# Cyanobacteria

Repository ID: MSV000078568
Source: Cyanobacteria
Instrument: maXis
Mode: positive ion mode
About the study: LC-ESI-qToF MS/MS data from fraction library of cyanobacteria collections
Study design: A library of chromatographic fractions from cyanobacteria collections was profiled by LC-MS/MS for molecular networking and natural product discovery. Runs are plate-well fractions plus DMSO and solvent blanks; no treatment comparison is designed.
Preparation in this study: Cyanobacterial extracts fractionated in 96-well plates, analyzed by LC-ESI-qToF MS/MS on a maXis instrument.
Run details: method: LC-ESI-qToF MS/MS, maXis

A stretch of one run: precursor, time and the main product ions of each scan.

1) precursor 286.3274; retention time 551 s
'220.934','100';'209.043','92';'284.292','91';'283.327','61';'203.941','54';'266.178','54';'261.900','47';'146.120','46';'268.306','46';'54.018','44'

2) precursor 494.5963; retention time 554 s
'288.918','100';'226.951','78';'492.546','60';'402.226','41';'461.286','40';'492.309','35';'233.183','34';'359.952','34';'491.273','34';'270.319','31';'323.205','31';'379.854','29';'424.888','29';'460.786','29';'428.214','29';'356.941','28';'428.242','28';'249.150','27';'294.941','27';'453.782','27';'140.068','27';'492.800','26';'242.286','26';'334.377','26';'420.890','26';'492.973','26';'364.338','25';'385.228','25'

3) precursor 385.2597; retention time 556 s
'383.273','100';'383.447','91';'252.872','81';'383.312','74';'382.446','61';'353.162','44';'343.135','42';'135.053','39';'158.970','38';'249.911','38';'285.130','38';'383.205','38';'209.121','37';'215.977','37';'382.404','37';'220.922','36';'233.229','36';'151.035','35';'366.834','35';'238.861','34';'169.026','33';'177.108','33';'173.075','32';'256.945','32';'301.679','32';'371.228','32';'132.986','31';'322.340','31'

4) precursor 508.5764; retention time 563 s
'306.890','100';'256.262','59';'363.797','46';'505.435','45';'284.292','44';'371.153','44';'403.794','43';'351.173','42';'227.243','41';'353.078','40';'356.320','40';'506.298','40';'485.286','39';'505.833','39';'236.136','38';'401.227','38';'337.023','37';'506.585','37';'444.147','36';'186.885','35';'467.804','35';'489.790','35';'288.932','34';'293.087','34';'310.879','34';'337.104','34';'416.328','34';'495.386','34'

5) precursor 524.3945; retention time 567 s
'522.597','100';'521.588','14';'319.968','12';'388.861','12';'498.511','11';'521.340','11';'377.236','10';'272.200','10';'133.984','10';'522.805','10';'313.116','9';'305.117','9';'521.809','9';'270.318','8';'249.135','8';'253.904','7';'457.838','7';'507.519','7'

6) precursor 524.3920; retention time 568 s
'522.597','100';'480.812','12';'456.857','12';'320.865','10';'116.111','7';'185.137','7';'306.893','7';'115.113','7';'158.963','7';'279.109','7';'518.821','7';'521.593','7';'252.873','6';'317.906','6';'458.835','6';'492.031','6';'473.149','6';'318.868','6';'437.247','6';'250.878','6';'271.166','6';'490.329','6';'189.084','5';'226.955','5';'395.900','5';'509.686','5';'521.381','5';'123.039','5'

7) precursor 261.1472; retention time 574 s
'259.286','100';'259.116','97';'239.156','68';'243.090','67';'259.082','63';'219.050','62';'238.141','59';'129.985','56';'199.133','56';'180.948','54';'259.227','54';'131.006','52';'217.143','52';'148.946','49';'250.169','49';'248.127','48';'259.006','48';'181.951','46'

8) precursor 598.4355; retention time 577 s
'596.383','100';'595.375','87';'226.952','74';'347.202','50';'235.126','49';'314.748','41';'587.903','41';'339.341','40';'469.343','36';'571.862','35';'594.426','35';'158.958','33';'422.250','33';'595.940','33';'227.955','32';'475.360','32';'330.780','32';'566.355','32';'596.247','30'

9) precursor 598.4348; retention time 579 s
'596.425','100';'595.385','55';'587.898','44';'596.389','44';'595.922','43';'226.953','29';'596.624','29';'559.343','26';'236.143','23';'595.775','23';'588.916','23';'153.166','22';'533.001','22';'177.118','21';'243.947','20';'288.919','20';'424.805','20';'571.510','20';'158.962','19';'345.257','19';'242.922','19';'298.740','19';'461.272','19';'441.857','19';'454.938','19';'562.378','19';'144.075','18';'277.181','18'

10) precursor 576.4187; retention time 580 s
'226.949','100';'573.393','54';'574.406','46';'573.482','45';'177.116','29';'120.999','28';'424.888','26';'565.905','24';'574.467','23';'220.927','22';'440.908','22';'573.339','22';'574.326','22';'227.958','22';'430.927','22';'399.336','21';'129.985','21';'217.075','21';'478.515','21';'507.187','21';'298.163','20';'573.907','20';'272.127','19';'444.882','19';'574.912','19';'306.903','19';'439.130','19';'249.106','18'

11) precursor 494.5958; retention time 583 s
'492.549','100';'226.951','82';'492.663','35';'288.926','35';'356.926','34';'430.903','33';'453.789','33';'294.115','32';'362.922','30';'271.875','27';'356.009','25';'192.113','24';'389.012','24';'233.974','23';'304.985','23';'357.133','23';'308.251','22';'110.906','21';'179.105','20';'370.882','20';'383.864','20';'486.986','20';'491.255','20';'241.068','20';'264.127','20';'319.943','20';'380.025','20';'451.109','20'

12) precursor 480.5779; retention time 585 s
'478.540','100';'349.167','93';'474.302','93';'381.338','91';'411.386','89';'184.894','85';'158.963','84';'231.200','80';'252.217','80';'300.888','78';'477.304','75';'478.285','75';'412.190','73';'477.257','73';'409.314','71';'458.111','71';'271.865','69';'445.808','69';'210.049','67';'329.146','67';'358.183','67';'361.305','67';'400.213','67';'402.801','67';'388.738','65';'335.153','64';'475.916','64'

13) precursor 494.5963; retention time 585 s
'288.922','100';'492.552','71';'231.067','61';'209.064','59';'431.407','59';'356.908','58';'293.996','56';'109.100','52';'357.909','52';'283.170','51';'158.963','49';'205.109','49';'225.982','49';'359.880','49';'451.773','49';'270.319','48';'226.952','46';'454.892','45';'305.775','44';'305.803','44';'331.940','44';'437.241','41';'492.382','38'

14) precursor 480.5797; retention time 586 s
'478.284','100';'477.314','62';'226.959','61';'428.770','54';'371.176','51';'279.888','48';'313.871','48';'118.066','47';'342.052','47';'478.324','46';'477.172','44';'174.940','42';'124.075','41';'181.066','41';'242.281','41';'291.914','40';'331.215','40';'441.122','40';'477.207','40';'477.472','40';'229.144','39';'257.293','39';'435.414','37';'378.096','36';'423.765','36';'321.140','35';'414.225','35';'270.309','34'

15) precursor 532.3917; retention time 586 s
'530.531','100';'529.883','48';'457.247','34';'227.958','31';'496.874','31';'499.352','31';'443.332','30';'529.359','30';'530.373','30';'270.977','28';'442.189','28';'328.905','28';'220.931','26';'332.847','26';'400.818','26';'512.369','26';'226.953','25';'471.801','25';'200.954','24';'397.800','24';'441.268','24';'529.394','24';'236.082','23';'398.900','23';'437.239','23';'327.924','23'

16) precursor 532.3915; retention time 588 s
'530.525','100';'530.381','24';'529.876','21';'465.216','18';'521.363','14';'529.363','14';'529.313','12';'188.107','12';'240.907','11';'329.253','11';'226.949','11';'521.882','11';'222.136','10';'255.149','10';'342.203','10';'464.896','10';'496.283','10';'210.113','9';'227.958','9';'474.181','9';'530.881','9';'392.751','9';'521.850','9';'496.350','8';'395.226','8';'395.267','8';'447.212','8';'493.158','8'

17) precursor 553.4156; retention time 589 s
'551.338','100';'508.547','55';'551.898','42';'551.636','34';'352.903','31';'550.634','28';'551.556','28';'430.919','27';'541.610','21';'301.716','20';'244.180','19';'509.552','19';'506.367','18';'521.795','18';'550.922','18';'243.186','18';'550.394','18';'417.235','17';'420.894','17';'543.375','17';'549.368','16';'540.499','16';'550.838','16';'465.797','16';'510.150','16';'320.869','15';'369.174','15';'542.337','15'

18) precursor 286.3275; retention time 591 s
'284.288','100';'149.130','63';'153.126','45';'103.073','42';'86.014','34';'158.960','32';'229.135','31';'261.897','29';'284.328','29';'205.188','28';'111.079','28';'266.260','28';'135.101','27';'173.155','27';'95.086','26';'122.105','26';'192.041','26';'203.902','25';'242.860','25';'268.305','25';'269.308','24';'263.884','24';'171.121','23';'104.075','22';'150.126','21';'247.247','20';'217.994','20';'220.937','18'

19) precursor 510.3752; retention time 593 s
'508.546','100';'507.795','13';'508.323','11';'507.325','8';'369.939','8';'442.867','8';'90.973','8';'210.115','7';'269.314','7';'276.157','7';'308.890','7';'352.178','7';'336.801','6';'284.293','6';'256.265','6';'306.896','6';'254.287','6';'315.147','6';'360.322','6';'439.267','6';'173.073','5';'262.903','5';'289.796','5';'296.159','5';'490.544','5';'371.160','4'

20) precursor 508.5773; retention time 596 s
'226.949','100';'505.347','61';'306.895','55';'242.282','43';'439.141','39';'414.776','38';'217.096','34';'148.036','31';'262.890','29';'499.861','28';'506.193','28';'166.089','27';'441.293','27';'465.209','27';'276.148','25';'372.175','25';'375.202','25';'456.353','25';'375.866','25';'492.562','25';'443.328','24';'481.267','24';'492.513','24';'256.259','24';'283.174','24';'446.808','24';'197.222','23';'298.369','23'

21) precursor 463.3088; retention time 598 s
'463.307','100';'210.115','79';'242.281','79';'329.240','73';'273.222','70';'202.846','68';'270.318','68';'389.208','65';'428.728','65';'390.069','62';'449.225','62';'459.901','62';'460.277','62';'225.285','61';'447.018','56';'447.152','56';'194.934','55';'444.665','55';'310.196','53';'461.287','41'

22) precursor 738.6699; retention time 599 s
'474.380','100';'236.149','71';'500.387','55';'475.382','30';'431.907','29';'735.505','29';'329.243','27';'362.920','26';'184.075','24';'532.905','22';'237.163','18';'311.944','18';'388.847','18';'476.384','18';'736.647','18';'430.916','17';'736.519','17';'457.363','16';'456.360','16';'356.926','15';'381.294','15';'244.162','15';'161.133','14';'226.951','14';'331.906','14';'158.961','14';'336.936','14';'456.816','14'

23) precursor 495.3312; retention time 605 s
'226.950','100';'493.349','40';'492.554','40';'489.816','37';'493.553','30';'362.918','30';'243.295','25';'438.263','22';'409.326','21';'185.008','21';'430.800','21';'434.073','21';'236.125','20';'387.315','20';'288.913','20';'427.201','20';'320.869','20';'361.861','19';'370.085','19';'411.200','19';'242.281','19';'339.807','19';'395.944','19';'366.217','17';'422.889','17';'328.284','17';'356.866','17';'357.133','17'

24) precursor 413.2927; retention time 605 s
'410.470','100';'411.471','52';'361.161','26';'302.142','25';'345.906','23';'410.244','23';'347.911','21';'348.922','21';'133.082','20';'301.139','16'

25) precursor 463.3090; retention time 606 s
'226.954','100';'263.885','43';'242.282','43';'460.269','40';'393.228','35';'227.957','35';'377.206','35';'254.135','34';'133.084','31';'396.162','31';'394.215','30';'439.702','30';'459.462','30';'373.220','28';'123.937','28';'128.952','28';'316.169','26'

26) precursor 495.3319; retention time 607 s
'226.951','100';'362.923','26';'492.554','22';'415.267','17';'493.550','16';'227.947','15'

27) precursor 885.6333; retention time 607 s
'495.299','100';'496.302','38';'413.266','29';'497.311','9';'494.567','7';'414.268','6';'410.468','6';'411.475','5';'495.566','5';'301.140','4';'226.948','3';'352.903','3';'286.943','3';'441.377','2';'495.078','2';'279.115','2';'239.270','2'

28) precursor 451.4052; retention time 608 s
'413.264','100';'414.267','11';'449.288','11';'449.374','9';'448.226','9';'226.954','7';'209.155','7';'448.286','7';'239.144','7';'331.254','7';'378.459','6';'353.853','6';'423.093','6';'405.220','6';'449.201','6';'93.904','6';'394.733','6';'125.128','5';'193.054','5';'380.653','5';'170.996','5';'182.181','5';'270.312','5';'428.139','5';'336.914','5';'338.919','5';'385.237','5';'389.310','5'

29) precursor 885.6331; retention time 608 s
'495.298','100';'496.303','33';'413.266','27';'414.273','21';'494.566','20';'327.919','12';'497.308','12';'456.838','10';'496.362','10';'815.501','9';'882.598','8';'495.567','8';'341.316','8';'265.961','8';'838.860','8';'402.908','7';'413.309','7';'550.744','7';'441.874','7';'184.073','7';'467.547','7';'684.756','7';'333.962','7';'429.256','7';'158.973','7';'235.129','7';'848.891','7';'502.858','6'

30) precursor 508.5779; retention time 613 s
'284.290','100';'226.947','90';'256.265','78';'383.115','77';'383.192','73';'441.329','73';'257.275','69';'499.364','67';'242.280','64';'129.984','62';'327.201','59';'127.033','58';'270.030','58';'461.173','58';'373.149','52';'200.965','51';'492.560','51';'306.894','49';'377.135','49';'409.188','49';'329.127','48';'343.129','45';'505.323','36';'506.558','33'

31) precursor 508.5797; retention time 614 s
'256.260','100';'306.888','97';'505.352','90';'481.257','62';'257.279','56';'213.858','54';'477.279','54';'443.934','53';'288.912','50';'440.941','50';'270.315','49';'505.811','49';'506.566','49';'385.303','47';'447.758','47';'506.317','47';'243.124','46';'378.904','46';'506.846','46';'302.176','44';'445.348','43';'226.950','42';'340.357','42';'447.792','42';'469.817','41';'493.542','41';'227.201','40';'437.227','40'

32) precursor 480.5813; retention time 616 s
'478.492','100';'209.037','95';'199.124','73';'436.925','73';'279.893','71';'478.287','70';'477.974','69';'279.148','67';'431.367','67';'242.900','66';'240.265','64';'263.894','64';'421.072','63';'200.029','62';'320.864','62';'435.458','62';'450.250','60';'460.305','59';'478.531','59';'478.774','59';'289.182','58';'315.274','58';'345.904','58';'357.087','58';'359.852','58';'365.804','58';'242.283','56';'478.237','56'

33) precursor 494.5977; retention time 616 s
'492.553','100';'226.951','77';'491.300','53';'362.918','40';'202.083','34';'188.065','33';'364.777','31';'270.317','30';'441.120','28';'261.787','27';'270.985','27';'427.282','27';'271.028','26';'305.036','26';'318.792','26';'430.257','26';'229.803','25';'292.954','25';'491.452','25';'491.496','25';'425.876','24';'294.940','24';'377.842','24';'446.815','24';'492.297','23'

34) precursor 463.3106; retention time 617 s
'226.945','100';'158.961','98';'197.965','58';'307.855','58';'396.933','54';'162.939','52';'379.306','52';'333.961','51';'195.031','49';'200.945','47';'337.937','47';'310.904','44';'320.861','44';'341.720','41';'394.214','39';'393.218','29'

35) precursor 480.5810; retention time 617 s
'438.665','100';'423.304','92';'407.188','82';'214.149','78';'287.100','78';'416.729','74';'416.278','72';'241.901','68';'478.280','66';'293.158','63';'417.424','63';'341.260','62';'476.243','62';'466.813','60';'478.204','60';'178.814','58';'242.295','58';'258.192','58';'336.818','58';'358.882','58';'417.770','58';'432.484','58';'158.972','57';'209.036','57';'347.067','57';'459.289','57';'312.101','55';'328.383','55'

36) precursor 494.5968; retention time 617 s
'492.544','100';'226.950','93';'491.301','82';'463.770','65';'426.800','60';'158.962','59';'300.230','57';'220.926','56';'369.100','55';'453.273','50';'362.909','49';'430.314','49';'243.278','48';'288.924','48';'455.318','48';'420.879','46';'425.148','46';'428.277','46';'270.307','45';'336.862','45';'347.000','45';'174.887','44';'387.168','43';'184.890','41';'492.308','40'

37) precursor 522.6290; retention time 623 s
'453.171','100';'270.315','74';'520.592','66';'184.888','58';'390.163','56';'232.005','45';'407.350','45';'494.997','44';'520.347','44';'288.915','43';'318.868','43';'362.929','43';'471.721','43';'517.973','42';'320.860','41';'284.296','39';'296.303','39';'329.207','39';'488.334','38';'520.391','38';'343.854','37';'394.467','37';'519.564','37';'385.260','36';'271.310','35';'374.820','35';'454.840','34';'479.329','34'

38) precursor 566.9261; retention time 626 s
'430.914','100';'226.950','55';'362.925','36';'158.963','17';'565.322','7';'563.359','6';'498.898','6';'566.920','6';'529.836','5';'158.990','5';'227.961','5';'499.903','5';'395.833','4';'565.247','4';'265.955','4';'288.926','4';'433.045','4';'498.411','4';'363.933','4';'373.173','4';'497.259','4';'530.540','4';'177.108','4';'442.916','4';'496.718','4';'498.991','4';'495.844','4';'294.948','4'

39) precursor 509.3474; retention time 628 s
'507.319','100';'256.263','55';'226.948','52';'284.290','48';'306.889','48';'506.572','45';'279.208','40';'318.790','35';'359.321','33';'134.997','32';'451.802','32';'262.912','31';'427.846','31';'243.121','30';'304.800','30';'326.353','30';'439.295','30';'271.061','30';'451.231','30';'506.394','30';'507.798','30';'439.217','29';'444.211','29';'496.486','29';'507.495','29';'159.050','28';'189.068','28';'256.138','28'

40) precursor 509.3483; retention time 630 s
'270.313','100';'284.289','95';'441.296','86';'507.322','84';'286.909','66';'197.145','63';'230.936','63';'336.805','61';'226.949','60';'318.790','60';'507.804','57';'254.932','53';'282.169','53';'381.434','53';'507.542','53';'271.074','52';'184.885','51';'507.136','51';'495.294','49';'256.299','48';'494.364','48';'251.871','47';'320.854','47';'491.426','47';'171.061','46';'221.131','46';'256.259','46';'484.931','46'

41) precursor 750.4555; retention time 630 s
'709.379','100';'710.382','76';'711.378','59';'712.381','29';'713.383','9';'695.349','8';'694.344','8';'693.353','8';'226.948','6';'447.910','6';'683.417','5';'653.320','5';'362.923','4';'155.072','4';'714.383','4';'746.847','4';'709.547','4';'586.807','4';'734.374','3';'701.617','3';'710.544','3';'146.994','3';'184.074','3';'204.075','3';'343.776','3';'144.101','3';'246.181','3';'320.865','3'

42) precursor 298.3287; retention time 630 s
'184.889','100';'186.885','58';'97.091','53';'182.894','53';'174.012','52';'281.104','47';'261.971','46';'279.235','45';'231.057','44';'280.293','44';'252.879','41';'296.296','33'

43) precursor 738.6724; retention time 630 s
'474.379','100';'236.148','83';'226.950','63';'735.479','55';'456.370','50';'362.919','38';'265.963','33';'64.008','33';'145.106','33';'311.297','32';'564.845','32';'536.478','32';'352.840','30';'336.918','30';'736.598','30';'162.107','29';'265.990','29';'500.390','29';'530.765','29';'540.882','28';'646.481','28';'144.099','27';'502.391','27';'184.074','26';'475.376','26';'736.965','25';'245.947','24';'677.986','24'

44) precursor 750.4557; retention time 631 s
'709.380','100';'711.385','45';'710.384','35';'712.382','24';'693.341','5';'713.385','5';'226.948','5';'695.360','3';'710.106','3';'107.972','3';'404.880','3';'696.348','3';'747.847','3';'427.234','2';'694.708','2'

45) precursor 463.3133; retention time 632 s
'226.951','100';'158.961','52';'461.232','51';'393.204','40';'461.289','39';'460.772','39';'461.785','38';'452.797','35';'116.933','30';'375.264','27';'249.201','27';'452.281','27';'414.779','26';'362.344','25';'419.890','25';'461.106','25';'333.195','24';'203.884','24';'461.478','24'

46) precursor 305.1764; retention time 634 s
'90.982','100';'212.052','100';'303.150','90';'248.883','88';'303.191','86';'303.108','57'

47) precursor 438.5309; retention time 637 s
'321.864','100';'371.158','69';'367.199','68';'214.121','63';'436.240','62';'406.708','59';'314.858','57';'153.020','53';'165.167','53';'306.889','53';'372.193','53';'186.217','52';'227.120','49';'329.102','49';'406.214','49';'436.972','49';'399.333','48';'315.098','43';'435.341','43'

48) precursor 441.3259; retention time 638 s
'439.506','100';'438.502','83';'439.274','15';'306.893','14';'371.160','14';'439.318','11';'226.952','11';'315.152','9';'439.243','8';'439.156','8';'438.286','8';'158.966','8';'380.086','7';'380.392','7';'109.104','7';'216.903','7';'377.336','7';'262.244','7';'309.243','7';'326.159','7';'439.344','7';'437.508','7';'311.251','7';'269.108','6';'217.215','6';'260.884','6';'352.823','6';'283.240','6'

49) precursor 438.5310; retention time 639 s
'371.159','100';'129.991','85';'271.890','71';'305.148','68';'403.682','64';'185.888','62';'348.794','62';'310.160','60';'435.275','56';'372.177','55';'270.318','53';'300.969','53';'389.168','53';'226.947','52';'243.288','52';'252.051','52';'371.816','52';'360.321','51';'436.409','49';'436.359','48'

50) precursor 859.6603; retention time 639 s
'441.297','100';'442.298','40';'226.946','24';'438.502','18';'388.845','14';'443.298','12';'728.779','9';'497.266','8';'244.924','8';'354.845','8';'198.972','7';'789.475','7';'231.190','7';'347.112','7';'568.905','7';'306.892','7';'197.965','7';'439.508','7';'469.907','7';'444.315','7';'494.558','7';'706.834','7';'794.808','7';'354.789','7';'371.156','7';'431.889','7';'707.739','7';'200.953','6'

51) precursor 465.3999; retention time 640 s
'463.296','100';'226.951','70';'463.774','51';'154.028','36';'168.036','35';'377.081','32';'330.175','30';'230.247','30';'443.347','30';'158.965','29';'463.394','29';'228.908','28';'420.325','28';'149.028','27';'430.910','27';'444.861','27';'463.498','26';'415.200','25';'294.941','25';'329.246','25'
